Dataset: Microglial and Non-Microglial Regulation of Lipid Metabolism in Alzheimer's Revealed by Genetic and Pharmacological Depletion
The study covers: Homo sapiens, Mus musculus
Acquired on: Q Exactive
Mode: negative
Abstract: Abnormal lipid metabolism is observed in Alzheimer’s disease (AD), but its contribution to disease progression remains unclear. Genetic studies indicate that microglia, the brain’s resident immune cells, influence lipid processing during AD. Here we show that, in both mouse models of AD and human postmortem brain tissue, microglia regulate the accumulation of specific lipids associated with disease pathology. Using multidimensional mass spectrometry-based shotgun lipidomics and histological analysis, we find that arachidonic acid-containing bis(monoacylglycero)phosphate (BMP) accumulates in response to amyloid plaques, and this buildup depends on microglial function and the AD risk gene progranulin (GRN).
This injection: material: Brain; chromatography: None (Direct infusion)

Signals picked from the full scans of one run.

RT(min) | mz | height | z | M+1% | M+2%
3.50 | 628.380 | 3.8e4 | - | - | -
3.50 | 504.954 | 3.1e4 | - | - | -
3.52 | 902.635 | 3.8e4 | - | - | -
3.55 | 879.498 | 3.7e4 | - | - | -
3.56 | 856.517 | 4.3e4 | - | - | -
3.56 | 904.513 | 4.1e4 | - | - | -
3.56 | 917.510 | 3.4e4 | - | - | -
3.56 | 680.572 | 3.4e4 | - | - | -
3.57 | 923.609 | 4.0e4 | - | - | -
3.57 | 740.424 | 3.0e4 | - | - | -
3.58 | 814.719 | 4.3e4 | - | - | -
3.58 | 552.955 | 4.2e4 | - | - | -
3.59 | 754.512 | 4.3e4 | - | - | -
3.60 | 528.447 | 3.9e4 | - | - | -
3.60 | 670.939 | 3.8e4 | - | - | -
3.64 | 656.572 | 4.3e4 | - | - | -
3.64 | 821.465 | 3.3e4 | - | - | -
3.65 | 590.497 | 3.9e4 | - | - | -
3.65 | 847.502 | 3.9e4 | - | - | -
3.65 | 806.498 | 3.9e4 | - | - | -
3.65 | 851.493 | 3.6e4 | - | - | -
3.65 | 685.587 | 2.8e4 | - | - | -
3.65 | 876.483 | 3.8e4 | - | - | -
3.65 | 780.408 | 3.7e4 | - | - | -
3.65 | 819.570 | 3.0e4 | - | - | -
3.66 | 680.571 | 4.0e4 | - | - | -
3.66 | 626.525 | 3.7e4 | - | - | -
3.66 | 856.497 | 3.4e4 | - | - | -
3.68 | 772.581 | 4.0e4 | - | - | -
3.68 | 747.432 | 3.9e4 | - | - | -
3.69 | 511.370 | 2.9e4 | - | - | -
3.70 | 654.556 | 2.9e4 | - | - | -
3.71 | 631.485 | 3.3e4 | - | - | -
3.71 | 631.541 | 2.5e4 | - | - | -
3.71 | 569.439 | 2.9e4 | - | - | -
3.71 | 970.937 | 2.7e4 | - | - | -
3.72 | 845.606 | 4.1e4 | - | - | -
3.72 | 783.529 | 3.6e4 | - | - | -
3.75 | 718.523 | 4.0e4 | - | - | -
3.76 | 685.587 | 3.1e4 | - | - | -
3.76 | 941.916 | 3.1e4 | - | - | -
3.77 | 879.497 | 3.4e4 | - | - | -
3.78 | 895.577 | 3.9e4 | - | - | -
3.79 | 772.580 | 4.3e4 | - | - | -
3.79 | 821.465 | 4.3e4 | - | - | -
3.79 | 893.617 | 3.9e4 | - | - | -
3.79 | 910.934 | 3.7e4 | - | - | -
3.79 | 814.719 | 3.5e4 | - | - | -
3.81 | 858.654 | 4.3e4 | - | - | -
3.83 | 821.932 | 4.0e4 | - | - | -
3.83 | 528.447 | 3.8e4 | - | - | -
3.83 | 786.927 | 3.7e4 | - | - | -
3.84 | 887.844 | 3.7e4 | - | - | -
3.85 | 641.524 | 2.9e4 | - | - | -
3.86 | 747.431 | 3.8e4 | - | - | -
3.86 | 806.499 | 3.7e4 | - | - | -
3.86 | 870.617 | 3.6e4 | - | - | -
3.86 | 844.485 | 3.4e4 | - | - | -
3.87 | 872.633 | 4.3e4 | - | - | -
3.87 | 626.525 | 4.2e4 | - | - | -
3.88 | 631.485 | 4.0e4 | - | - | -
3.88 | 851.609 | 3.8e4 | - | - | -
3.88 | 579.444 | 3.8e4 | - | - | -
3.88 | 814.719 | 3.7e4 | - | - | -
3.88 | 755.941 | 3.5e4 | - | - | -
3.88 | 902.634 | 3.3e4 | - | - | -
3.90 | 754.494 | 4.3e4 | - | - | -
3.90 | 746.408 | 3.8e4 | - | - | -
3.90 | 751.425 | 3.4e4 | - | - | -
3.91 | 780.408 | 3.2e4 | - | - | -
3.92 | 680.572 | 3.2e4 | - | - | -
3.92 | 898.484 | 3.3e4 | - | - | -
3.93 | 904.594 | 3.1e4 | - | - | -
3.98 | 528.447 | 4.0e4 | - | - | -
3.98 | 582.434 | 3.7e4 | - | - | -
